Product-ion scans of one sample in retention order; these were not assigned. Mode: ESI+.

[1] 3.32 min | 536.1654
       m/e  intensity
  221.2182         21
  281.0067        560
  298.1128         21
  298.8281         51
  502.8436        412
  518.7626        999

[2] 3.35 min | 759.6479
       m/e  intensity
  281.1302        999
  282.1024        699
  341.0422        110
  355.0994         82
  428.8979        249
  430.0576        443
  503.0404        287
  503.8590        327
  651.6560        147
  713.0402         73

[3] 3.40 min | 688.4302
       m/e  intensity
  213.0457        106
  342.9774        406
  344.2696        188
  372.8736        250
  430.0469        360
  430.9339        999
  432.0216        344
  433.0564        637
  619.8301        421
  667.9581        119

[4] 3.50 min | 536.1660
       m/e  intensity
  220.9191         37
  281.1174        537
  502.8371        368
  518.7679        999

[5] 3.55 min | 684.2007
       m/e  intensity
  221.1604         28
  267.0231         33
  340.9980        300
  355.0144        195
  358.2173         22
  358.7608         35
  429.0404        999

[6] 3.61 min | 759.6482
       m/e  intensity
  281.0326        999
  282.1135        890
  295.0889        115
  355.3204        100
  356.1443        193
  428.9046        130
  502.9586        299
  503.9185        404
  504.7139        121
  622.6837        102

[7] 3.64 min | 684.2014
       m/e  intensity
  207.1267         24
  221.0425         21
  267.1472         24
  340.9403        313
  355.0395        136
  428.9472        999
  666.6741         39

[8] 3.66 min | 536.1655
       m/e  intensity
  221.0695         22
  281.0226        538
  502.8270        425
  518.1376         58
  518.7943        999

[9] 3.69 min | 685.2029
       m/e  intensity
  268.0359         54
  282.1000         44
  341.0637        378
  342.1118        171
  355.0972        142
  356.0882        266
  428.9499        584
  429.8935        999
  638.7382         48
  667.5807         64

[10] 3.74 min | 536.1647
       m/e  intensity
  221.1622         26
  281.0048        462
  502.8133        332
  518.7405        999

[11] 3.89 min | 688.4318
       m/e  intensity
  342.0416         63
  356.9561         61
  359.0439         81
  430.9738        741
  431.9666        518
  433.1054        999
  619.8187        126
  621.0782        133
  653.9492         66
  671.1646        160

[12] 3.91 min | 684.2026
       m/e  intensity
  221.0852         59
  267.0859         30
  281.0988         34
  341.0677        297
  355.1021        217
  428.9359        999
  615.8453         25
  666.4652         39

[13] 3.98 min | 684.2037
       m/e  intensity
  267.0977         68
  281.0532         59
  340.9740        323
  355.0133        229
  428.9533        999
  444.7892         21
  615.8478         26

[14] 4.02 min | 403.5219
       m/e  intensity
  175.1563        101
  189.9136        123
  269.3367         78
  283.2841        350
  284.2477        999
  321.1037         63
  328.9000        361
  334.9074        644
  344.8089         67
  385.1780         69

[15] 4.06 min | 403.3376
       m/e  intensity
  175.0387         81
  266.7241         51
  283.3333        488
  284.2635        999
  315.2090         94
  319.0688         70
  320.8790         69
  328.8630        378
  334.9198        541
  386.2644         62

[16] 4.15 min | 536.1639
       m/e  intensity
  281.0014        552
  298.7194         53
  415.0050         34
  467.9500         23
  491.2772         23
  502.7870        401
  518.7594        999

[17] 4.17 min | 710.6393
       m/e  intensity
  165.1818         55
  553.4545         66
  583.9091         89
  634.8610        117
  641.7747        645
  642.5627        999
  643.1743        237
  656.7669        180

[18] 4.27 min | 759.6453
       m/e  intensity
  281.0890        999
  282.1619        413
  341.0923        277
  342.0074        140
  356.1678        156
  429.1438        200
  430.0904        233
  502.9061        160
  503.9384        507
  701.3743        135

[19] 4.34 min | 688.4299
       m/e  intensity
  281.1627        251
  341.0161        215
  358.8593        416
  359.4307        307
  430.0462        249
  431.1042        919
  433.0100        829
  619.8547        314
  671.2366        999
  671.7592        311

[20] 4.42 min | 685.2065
       m/e  intensity
  221.1290         32
  325.0140         33
  341.0408        253
  342.0273        170
  354.9785        108
  356.0913         61
  428.9611        446
  430.0417        999
  548.6688         77
  616.6960         35

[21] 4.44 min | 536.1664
       m/e  intensity
  221.1624         27
  281.0022        508
  298.7598         62
  490.1579         83
  502.8802        329
  518.7523        999

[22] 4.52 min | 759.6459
       m/e  intensity
  221.2240        118
  281.0233        999
  282.1069        737
  341.0998        151
  342.3145        172
  429.0186        341
  430.0004        556
  502.8180        417
  503.9822        859
  690.5151        110

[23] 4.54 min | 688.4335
       m/e  intensity
  227.2232        145
  345.0198        231
  357.0239        381
  357.9978        161
  430.0638        351
  430.9567        170
  431.9612        464
  432.9918        743
  670.6290        225
  671.2885        999

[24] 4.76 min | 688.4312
       m/e  intensity
  344.0911        191
  359.4078        128
  430.9898        939
  432.0591        452
  433.0906        464
  619.6989        490
  620.7135        342
  641.9503        131
  667.4589        257
  671.1026        999

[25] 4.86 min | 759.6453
       m/e  intensity
  281.1007        999
  282.0282        445
  341.0725        167
  342.1447        149
  356.1382        117
  429.1721        330
  430.0922        226
  504.1555        333
  677.8084        123
  691.5469        105

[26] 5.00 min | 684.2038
       m/e  intensity
  221.1323         24
  267.0397         58
  281.1165         38
  284.6858         24
  340.9345        286
  354.9294        157
  358.9121         28
  428.9657        999
  444.8281         55
  666.7271         25

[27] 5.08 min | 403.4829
       m/e  intensity
  175.1042        220
  187.9924        192
  259.0136        102
  266.9911        328
  276.8494        226
  284.3400        250
  289.1650        151
  334.9520        999
  368.2041        136
  385.3714        127

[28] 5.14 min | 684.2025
       m/e  intensity
  267.1247         57
  281.1263         34
  295.0516         20
  324.9940         29
  340.9361        319
  354.9955        247
  428.9378        999
  445.0813         22
  666.7582         29

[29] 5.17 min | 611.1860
       m/e  intensity
  221.1009         69
  222.1188         55
  266.9782        125
  268.0743         53
  282.0718         40
  354.9684        683
  356.0021        999
  371.0035         42
  542.9319         51
  593.5511         71

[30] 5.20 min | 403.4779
       m/e  intensity
  189.9753        190
  266.9267        117
  296.1544        153
  305.1010         64
  328.9740        306
  334.9805        999
  342.9088         58
  356.9219         85
  385.0219        253
  385.9821         93

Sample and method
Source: Mus musculus
Mass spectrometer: LTQ-FT Thermo Scientific
Material: hepatocyte lipid droplets
Method: TG positive mode LC-MS, LTQ ion trap
Genotype: wild type
Treatment: fed normal chow diet
Data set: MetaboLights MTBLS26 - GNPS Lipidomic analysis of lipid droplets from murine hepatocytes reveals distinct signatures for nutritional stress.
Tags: murine
Repository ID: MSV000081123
